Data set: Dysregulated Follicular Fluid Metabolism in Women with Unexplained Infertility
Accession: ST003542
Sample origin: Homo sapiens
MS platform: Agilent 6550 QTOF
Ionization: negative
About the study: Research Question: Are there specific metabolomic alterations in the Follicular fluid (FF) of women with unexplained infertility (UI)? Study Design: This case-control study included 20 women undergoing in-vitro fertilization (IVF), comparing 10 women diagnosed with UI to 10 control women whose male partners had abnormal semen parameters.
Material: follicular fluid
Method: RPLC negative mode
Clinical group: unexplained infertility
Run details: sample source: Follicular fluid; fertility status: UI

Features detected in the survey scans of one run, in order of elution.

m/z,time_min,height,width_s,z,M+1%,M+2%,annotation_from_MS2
833.5185,11.09,1.4e4,24,1,50,-,
844.6395,11.09,1.3e4,17,-,-,-,
800.5358,11.09,7.7e3,24,1,54,-,
776.5437,11.09,6.2e3,28,1,49,94,
680.5720,11.09,5.4e3,19,-,-,-,
828.5684,11.16,1.8e4,34,1,45,-,
682.5876,11.16,1.5e4,20,1,44,-,
857.5179,11.16,1.5e4,29,1,54,-,
835.5319,11.16,8.3e3,29,1,45,-,
859.5303,11.16,7.4e3,29,1,48,-,
883.5322,11.16,4.8e3,25,1,55,-,
852.5713,11.16,4.4e3,29,1,50,-,
738.9497,11.16,4.1e3,58,-,-,-,
731.5255,11.16,3.8e3,20,-,-,-,
843.6143,11.25,4.3e3,33,-,-,-,
806.5579,11.25,3.6e3,20,-,-,-,
780.5586,11.25,3.1e3,25,-,-,-,
885.5508,11.34,1.8e5,29,1,46,17,
820.5608,11.34,1.1e5,29,1,44,40,
844.5615,11.34,7.6e4,29,1,51,54,
861.5490,11.34,3.7e4,29,1,47,24,C45H83O13P [M-H]-
868.5611,11.34,1.2e4,29,1,59,75,
854.5856,11.34,1.0e4,29,1,55,-,
831.5885,11.34,8.8e3,33,1,58,-,
770.5642,11.34,7.2e3,29,-,-,-,
788.9439,11.34,5.3e3,70,-,-,-,
909.5485,11.34,3.3e3,29,-,-,-,
819.6093,11.43,1.7e4,26,-,-,-,
872.5829,11.43,4.1e3,21,1,51,-,
878.5159,11.43,3.7e3,36,-,-,-,
855.6517,11.43,3.2e3,23,-,-,-,
845.6285,11.50,3.1e4,29,1,61,-,
833.6237,11.50,5.7e3,37,1,77,-,
847.6420,11.57,4.9e4,33,1,46,-,
823.6238,11.57,7.7e3,22,1,41,-,
838.9411,11.57,6.7e3,64,-,-,-,
797.6515,11.57,3.8e3,33,1,51,-,
857.6680,11.57,3.6e3,26,-,-,-,
849.6514,11.64,2.0e4,55,-,-,-,
888.9377,11.64,6.6e3,57,-,-,-,
835.6406,11.64,5.4e3,45,-,-,-,
946.8290,11.69,5.6e3,14,1,57,45,
938.9346,11.78,5.3e3,62,-,-,-,
905.5998,11.78,5.2e3,55,1,56,-,
228.9904,11.78,3.2e3,237,-,-,-,
850.6542,11.82,8.5e3,63,-,-,-,
230.9870,11.82,2.9e3,142,-,-,-,
907.6093,11.86,5.9e3,66,1,48,-,
300.9963,11.88,3.0e3,212,-,-,-,
320.9955,11.88,2.9e3,91,-,-,-,
851.6577,11.90,5.2e3,75,1,45,-,
290.9920,11.90,3.2e3,179,-,-,-,
394.9963,11.90,3.0e3,167,-,-,-,
988.9313,11.94,4.3e3,62,-,-,-,
965.5648,11.98,2.9e3,63,1,53,-,
221.8506,12.02,2.9e3,53,-,-,-,
223.8476,12.05,3.0e3,50,-,-,-,
909.6130,12.07,3.0e3,59,-,-,-,
185.8741,12.18,3.8e3,57,-,-,-,
326.9959,12.18,2.9e3,24,-,-,-,
571.4974,12.39,2.8e4,267,1,35,-,
232.9843,12.39,4.0e3,64,-,-,-,
229.8811,12.39,3.6e3,57,-,-,-,
193.0861,12.41,3.9e3,115,-,-,-,
508.8851,12.41,3.5e3,137,-,-,-,
506.8867,12.41,2.9e3,162,-,-,-,
599.5287,12.42,2.5e4,267,1,37,35,
542.8465,12.42,5.0e3,189,-,-,-,
573.4956,12.48,1.0e4,267,1,34,-,
627.5593,12.48,5.2e3,267,-,-,-,
299.0126,12.48,3.5e3,20,-,-,-,
599.0121,12.48,3.3e3,33,-,-,-,
544.8436,12.53,4.0e3,232,-,-,-,
540.8486,12.53,3.6e3,169,-,-,-,
256.9853,12.55,2.9e3,17,-,-,-,
576.8077,12.55,2.9e3,139,-,-,-,
290.9871,12.61,5.3e3,47,-,-,-,
282.9818,12.68,6.0e3,44,-,-,-,
377.0845,12.73,6.7e3,269,-,-,-,
563.0088,12.73,4.5e3,307,-,-,-,
245.0010,12.73,3.9e3,42,-,-,-,
352.9946,12.75,5.3e3,281,-,-,-,
363.0009,12.75,5.3e3,299,-,-,-,
521.0058,12.75,4.4e3,304,-,-,-,
517.0051,12.75,4.3e3,320,-,-,-,
231.0034,12.75,4.3e3,39,-,-,-,
593.0101,12.75,4.2e3,311,-,-,-,
641.0127,12.75,4.0e3,310,-,-,-,
257.0011,12.75,3.6e3,7,-,-,-,
425.0009,12.76,5.2e3,282,-,-,-,
475.0026,12.76,4.8e3,89,-,-,-,
599.0091,12.76,4.4e3,320,-,-,-,
152.9966,12.76,3.6e3,280,-,-,-,
266.8019,12.76,3.3e3,64,-,-,-,
435.0004,12.78,5.7e3,284,-,-,-,
445.0032,12.78,5.0e3,304,-,-,-,
443.0011,12.78,4.9e3,275,-,-,-,
461.0028,12.78,4.7e3,287,-,-,-,
535.0064,12.78,4.2e3,315,-,-,-,
613.0115,12.78,4.2e3,328,-,-,-,
283.0005,12.84,4.8e3,44,-,-,-,
310.9966,12.84,4.4e3,49,-,-,-,
697.0173,12.84,4.1e3,302,-,-,-,
206.9883,12.84,3.1e3,44,-,-,-,
238.9959,12.84,2.9e3,62,-,-,-,
390.9977,12.89,6.9e3,278,-,-,-,
322.9975,12.89,6.5e3,278,-,-,-,
493.0029,12.89,4.9e3,287,-,-,-,
272.9969,12.89,4.9e3,211,-,-,-,
266.9868,12.94,9.4e3,77,-,-,-,
267.0068,12.94,5.3e3,58,-,-,-,
402.9999,12.94,5.1e3,294,-,-,-,
270.9817,12.94,4.8e3,17,-,-,-,
545.0077,12.94,4.7e3,307,-,-,-,
543.0067,12.94,4.5e3,304,-,-,-,
715.0185,12.94,3.8e3,289,-,-,-,
455.0031,12.96,6.0e3,287,-,-,-,
773.0188,12.96,3.4e3,121,-,-,-,
314.9936,12.98,5.6e3,299,-,-,-,
244.9845,12.98,4.9e3,42,-,-,-,
197.0015,12.98,3.6e3,272,-,-,-,
398.9997,13.05,5.8e3,289,-,-,-,
232.9848,13.05,5.8e3,260,-,-,-,
527.0070,13.05,4.6e3,299,-,-,-,
312.9993,13.05,4.5e3,278,-,-,-,
271.0000,13.05,3.5e3,17,-,-,-,
873.0259,13.05,2.9e3,287,-,-,-,
244.9917,13.06,5.0e3,33,-,-,-,
605.0092,13.06,4.7e3,311,-,-,-,
595.0087,13.06,4.3e3,330,-,-,-,
675.0149,13.12,4.2e3,302,-,-,-,
198.9961,13.12,4.1e3,269,-,-,-,
378.9965,13.13,5.5e3,311,-,-,-,
719.0161,13.13,4.0e3,302,-,-,-,
703.0171,13.13,3.9e3,315,-,-,-,
495.0058,13.15,5.0e3,302,-,-,-,
581.0060,13.15,4.3e3,322,-,-,-,
839.0228,13.17,3.4e3,312,-,-,-,
342.9943,13.23,6.2e3,272,-,-,-,
467.0021,13.23,4.9e3,310,-,-,-,
485.0036,13.23,4.9e3,281,-,-,-,
258.9951,13.23,4.5e3,102,-,-,-,
611.0122,13.23,4.5e3,299,-,-,-,
291.0050,13.23,4.0e3,47,-,-,-,
166.9933,13.28,3.7e3,269,-,-,-,
231.0034,13.32,4.0e3,29,-,-,-,
413.0018,13.36,5.7e3,289,-,-,-,
553.0085,13.36,4.3e3,307,-,-,-,
735.0185,13.36,3.5e3,328,-,-,-,
515.0080,13.42,4.7e3,307,-,-,-,
549.0066,13.42,4.7e3,320,-,-,-,
809.0224,13.42,3.5e3,302,-,-,-,
785.0216,13.42,3.3e3,282,-,-,-,
238.9938,13.42,3.1e3,8,-,-,-,
433.0035,13.44,5.5e3,281,-,-,-,
531.0033,13.44,5.0e3,268,-,-,-,
701.0174,13.44,4.1e3,299,-,-,-,
705.0159,13.44,4.0e3,315,-,-,-,
729.0180,13.44,3.9e3,302,-,-,-,
757.0193,13.44,3.7e3,304,-,-,-,
571.0097,13.48,4.5e3,296,-,-,-,
256.9945,13.48,3.8e3,56,-,-,-,
835.0244,13.48,3.1e3,328,-,-,-,
877.0254,13.48,3.0e3,330,-,-,-,
282.9999,13.50,5.2e3,53,-,-,-,
477.0054,13.50,4.7e3,307,-,-,-,
565.0098,13.50,4.6e3,299,-,-,-,
559.0092,13.50,4.4e3,328,-,-,-,
653.0142,13.50,4.0e3,281,-,-,-,
210.9986,13.50,3.6e3,281,-,-,-,
805.0213,13.50,3.3e3,301,-,-,-,
370.9996,13.53,5.1e3,267,-,-,-,
629.0128,13.53,4.4e3,295,-,-,-,
383.0016,13.59,5.1e3,301,-,-,-,
899.0281,13.59,2.9e3,302,-,-,-,
264.9921,13.64,7.4e3,289,-,-,-,
344.9972,13.64,5.3e3,286,-,-,-,
699.0157,13.64,4.1e3,302,-,-,-,
741.0185,13.64,3.5e3,322,-,-,-,
214.9942,13.67,5.0e3,284,-,-,-,
513.0060,13.67,4.8e3,304,-,-,-,
659.0142,13.67,4.1e3,325,-,-,-,
569.0100,13.71,4.8e3,259,-,-,-,
589.0091,13.71,4.6e3,302,-,-,-,
591.0099,13.71,4.2e3,311,-,-,-,
793.0213,13.71,3.6e3,292,-,-,-,
348.9973,13.78,5.8e3,274,-,-,-,
469.0037,13.78,5.4e3,304,-,-,-,
733.0190,13.78,4.1e3,311,-,-,-,
282.9819,13.82,6.6e3,53,-,-,-,
338.9995,13.82,5.5e3,180,-,-,-,
655.0127,13.82,4.4e3,322,-,-,-,
234.9982,13.82,3.6e3,294,-,-,-,
244.9851,13.86,5.4e3,97,-,-,-,
475.0021,13.88,5.2e3,249,-,-,-,
713.0161,13.88,3.9e3,314,-,-,-,
689.0157,13.94,4.1e3,277,-,-,-,
731.0149,13.94,3.8e3,325,-,-,-,
639.0114,13.99,4.3e3,295,-,-,-,
245.0014,13.99,4.1e3,93,-,-,-,
222.9975,13.99,3.9e3,275,-,-,-,
751.0183,13.99,3.8e3,304,-,-,-,
457.0025,14.04,5.4e3,295,-,-,-,
262.9943,14.04,5.0e3,116,-,-,-,
677.0155,14.04,4.0e3,314,-,-,-,
717.0171,14.04,3.7e3,315,-,-,-,
807.0220,14.04,3.4e3,325,-,-,-,
449.0008,14.06,5.4e3,289,-,-,-,
154.9925,14.06,5.1e3,262,-,-,-,
497.0064,14.06,4.6e3,293,-,-,-,
260.9957,14.06,4.4e3,262,-,-,-,
575.0094,14.06,4.2e3,304,-,-,-,
723.0173,14.06,3.9e3,302,-,-,-,
233.0017,14.06,3.7e3,252,-,-,-,
867.0262,14.06,3.1e3,328,-,-,-,
885.0266,14.06,3.0e3,328,-,-,-,
366.9963,14.10,5.6e3,287,-,-,-,
669.0150,14.10,4.4e3,302,-,-,-,
783.0216,14.10,3.8e3,281,-,-,-,
747.0198,14.10,3.7e3,284,-,-,-,
787.0200,14.10,3.4e3,325,-,-,-,
887.0252,14.10,3.0e3,336,-,-,-,
905.0266,14.10,2.9e3,304,-,-,-,
635.0125,14.16,3.9e3,293,-,-,-,
755.0181,14.16,3.9e3,315,-,-,-,
256.9947,14.16,3.4e3,30,-,-,-,
607.0103,14.23,4.5e3,320,-,-,-,
459.0023,14.27,4.7e3,299,-,-,-,
739.0169,14.27,3.8e3,287,-,-,-,
270.7970,14.27,3.7e3,257,-,-,-,
491.0020,14.34,5.4e3,281,-,-,-,
294.9923,14.34,4.6e3,245,-,-,-,
615.0117,14.34,4.5e3,302,-,-,-,
645.0120,14.34,4.3e3,328,-,-,-,
671.0125,14.34,3.9e3,304,-,-,-,
921.0278,14.34,2.9e3,307,-,-,-,
617.0112,14.38,4.4e3,318,-,-,-,
270.9814,14.38,4.3e3,75,-,-,-,
270.9999,14.38,3.4e3,47,-,-,-,
831.0209,14.38,3.2e3,328,-,-,-,
304.9903,14.42,8.7e3,265,-,-,-,
296.9972,14.42,5.5e3,284,-,-,-,
547.0085,14.42,5.0e3,315,-,-,-,
683.0160,14.42,4.1e3,302,-,-,-,
507.0048,14.44,4.9e3,296,-,-,-,
525.0048,14.44,4.6e3,302,-,-,-,
246.9974,14.51,5.4e3,287,-,-,-,
647.0146,14.51,4.5e3,298,-,-,-,
260.7854,14.51,3.3e3,129,-,-,-,
889.0234,14.51,3.0e3,310,-,-,-,
282.9818,14.54,6.2e3,45,-,-,-,
410.9990,14.54,5.1e3,299,-,-,-,
511.0052,14.54,4.8e3,301,-,-,-,
196.9855,14.54,4.5e3,265,-,-,-,
561.0092,14.54,4.2e3,325,-,-,-,
541.0058,14.54,4.2e3,304,-,-,-,
182.9883,14.54,4.1e3,265,-,-,-,
721.0173,14.54,3.8e3,307,-,-,-,
727.0186,14.54,3.6e3,333,-,-,-,
879.0268,14.54,3.0e3,320,-,-,-,
551.0089,14.58,4.8e3,282,-,-,-,
282.9998,14.58,4.7e3,45,-,-,-,
643.0130,14.58,4.4e3,299,-,-,-,
865.0257,14.58,3.4e3,275,-,-,-,
855.0241,14.58,3.0e3,409,-,-,-,
909.0270,14.58,2.8e3,307,-,-,-,
405.0017,14.60,5.5e3,302,-,-,-,
284.9965,14.60,5.4e3,275,-,-,-,
429.0002,14.60,5.2e3,301,-,-,-,
801.0219,14.60,3.6e3,296,-,-,-,
849.0231,14.60,3.1e3,347,-,-,-,
903.0271,14.60,3.0e3,275,-,-,-,
503.0043,14.61,4.8e3,302,-,-,-,
310.9968,14.61,4.6e3,135,-,-,-,
803.0231,14.61,3.3e3,315,-,-,-,
453.0016,14.65,5.3e3,302,-,-,-,
346.9980,14.65,5.2e3,266,-,-,-,
679.0152,14.65,4.4e3,294,-,-,-,
212.9978,14.65,3.6e3,171,-,-,-,
781.0179,14.65,3.3e3,297,-,-,-,
817.0231,14.65,3.2e3,304,-,-,-,
859.0252,14.65,3.1e3,336,-,-,-,
929.0293,14.65,2.9e3,321,-,-,-,
927.0294,14.65,2.9e3,277,-,-,-,
340.9955,14.72,6.8e3,282,-,-,-,
451.0034,14.72,5.8e3,281,-,-,-,
619.0120,14.72,5.0e3,281,-,-,-,
625.0113,14.72,4.4e3,304,-,-,-,
685.0160,14.72,4.1e3,311,-,-,-,
711.0172,14.72,3.9e3,304,-,-,-,
769.0182,14.72,3.7e3,320,-,-,-,
164.9967,14.72,3.0e3,281,-,-,-,
901.0264,14.72,2.9e3,336,-,-,-,
557.0085,14.77,4.5e3,299,-,-,-,
256.9855,14.77,4.0e3,39,-,-,-,
257.0026,14.77,3.8e3,39,-,-,-,
851.0235,14.77,3.4e3,320,-,-,-,
923.0287,14.77,2.9e3,328,-,-,-,
779.0213,14.79,3.6e3,304,-,-,-,
797.0227,14.79,3.5e3,302,-,-,-,
813.0210,14.79,3.2e3,328,-,-,-,
372.9997,14.84,6.0e3,296,-,-,-,
320.9945,14.84,4.7e3,235,-,-,-,
427.0011,14.84,4.6e3,287,-,-,-,
661.0139,14.84,4.3e3,320,-,-,-,
749.0186,14.84,3.5e3,302,-,-,-,
827.0229,14.84,3.3e3,301,-,-,-,
212.9992,14.84,2.9e3,40,-,-,-,
651.0153,14.90,4.6e3,307,-,-,-,
627.0132,14.90,4.2e3,333,-,-,-,
667.0185,14.90,4.0e3,281,-,-,-,
819.0218,14.90,3.3e3,330,-,-,-,
857.0248,14.90,3.1e3,330,-,-,-,
465.0039,14.97,5.0e3,295,-,-,-,
509.0047,14.97,4.8e3,304,-,-,-,
539.0062,14.97,4.5e3,302,-,-,-,
567.0079,14.97,4.3e3,284,-,-,-,
753.0190,14.97,3.7e3,302,-,-,-,
811.0220,14.97,3.5e3,262,-,-,-,
843.0239,14.97,3.2e3,304,-,-,-,
587.0094,14.98,4.8e3,304,-,-,-,
621.0116,14.98,4.5e3,302,-,-,-,
663.0139,14.98,4.4e3,318,-,-,-,
693.0162,14.98,4.0e3,307,-,-,-,
825.0236,14.98,3.4e3,293,-,-,-,
871.0250,14.98,3.3e3,320,-,-,-,
883.0251,14.98,3.0e3,311,-,-,-,
308.9966,15.00,5.8e3,269,-,-,-,
437.0029,15.00,5.6e3,278,-,-,-,
583.0112,15.00,4.7e3,302,-,-,-,
687.0150,15.00,4.5e3,281,-,-,-,
737.0168,15.00,3.8e3,315,-,-,-,
260.7823,15.00,3.7e3,55,-,-,-,
767.0210,15.00,3.5e3,299,-,-,-,
863.0242,15.00,2.9e3,311,-,-,-,
302.9908,15.07,6.2e3,265,-,-,-,
290.9942,15.07,5.5e3,126,-,-,-,
417.0708,15.07,4.8e3,252,-,-,-,
681.0119,15.07,4.2e3,325,-,-,-,
315.0071,15.07,4.0e3,23,-,-,-,
771.0202,15.07,3.7e3,301,-,-,-,
238.9958,15.07,3.1e3,120,-,-,-,
623.0107,15.12,4.4e3,315,-,-,-,
853.0243,15.12,3.3e3,293,-,-,-,
837.0213,15.12,3.2e3,338,-,-,-,
198.9986,15.18,3.8e3,23,-,-,-,
777.0207,15.18,3.7e3,311,-,-,-,
845.0206,15.18,3.2e3,330,-,-,-,
314.9878,15.22,4.9e3,23,-,-,-,
821.0233,15.22,3.3e3,315,-,-,-,
573.0084,15.29,4.6e3,302,-,-,-,
252.9928,15.37,4.7e3,285,-,-,-,
601.0123,15.37,4.7e3,294,-,-,-,
260.7851,15.37,3.8e3,102,-,-,-,
471.0032,15.45,5.2e3,289,-,-,-,
245.0017,15.52,3.8e3,35,-,-,-,
152.8770,15.58,4.3e3,215,-,-,-,
291.0040,15.58,4.0e3,10,-,-,-,
773.0203,15.58,3.8e3,209,-,-,-,
338.9977,15.65,4.8e3,45,-,-,-,
392.9972,15.69,5.6e3,281,-,-,-,
154.8700,15.69,3.8e3,135,-,-,-,
262.9912,15.73,4.6e3,34,-,-,-,
691.0169,15.73,3.8e3,307,-,-,-,
745.0161,15.73,3.6e3,261,-,-,-,
795.0180,15.77,3.4e3,322,-,-,-,
282.9876,15.90,6.2e3,71,-,-,-,
533.0089,15.90,5.2e3,275,-,-,-,
917.0286,15.90,2.9e3,296,-,-,-,
537.0075,15.94,5.0e3,299,-,-,-,
579.0104,16.05,4.5e3,315,-,-,-,
815.0236,16.05,3.3e3,299,-,-,-,
268.8000,16.09,5.6e3,261,-,-,-,
334.9960,16.09,5.6e3,281,-,-,-,
483.0060,16.09,5.0e3,275,-,-,-,
875.0250,16.09,3.1e3,315,-,-,-,
841.0243,16.09,3.0e3,325,-,-,-,
268.9931,16.10,5.1e3,92,-,-,-,
847.0247,16.10,3.4e3,294,-,-,-,
320.7415,16.10,2.9e3,231,-,-,-,
415.0003,16.17,5.3e3,296,-,-,-,
633.0143,16.17,4.3e3,304,-,-,-,
140.9952,16.17,4.1e3,284,-,-,-,
673.0142,16.17,4.1e3,304,-,-,-,
150.8864,16.17,3.2e3,262,-,-,-,
707.0173,16.21,4.0e3,307,-,-,-,
761.0195,16.21,3.6e3,307,-,-,-,
266.8014,16.21,3.4e3,176,-,-,-,
811.0225,16.21,3.2e3,40,-,-,-,
328.9942,16.27,5.2e3,301,-,-,-,
245.0008,16.27,3.9e3,28,-,-,-,
709.0177,16.27,3.8e3,328,-,-,-,
781.0147,16.27,3.3e3,54,-,-,-,
799.0221,16.27,3.2e3,320,-,-,-,
569.0107,16.28,4.6e3,40,-,-,-,
577.0109,16.28,4.4e3,289,-,-,-,
861.0252,16.28,3.2e3,311,-,-,-,
272.9978,16.30,5.1e3,52,-,-,-,
202.9944,16.30,4.4e3,278,-,-,-,
603.0103,16.30,4.3e3,311,-,-,-,
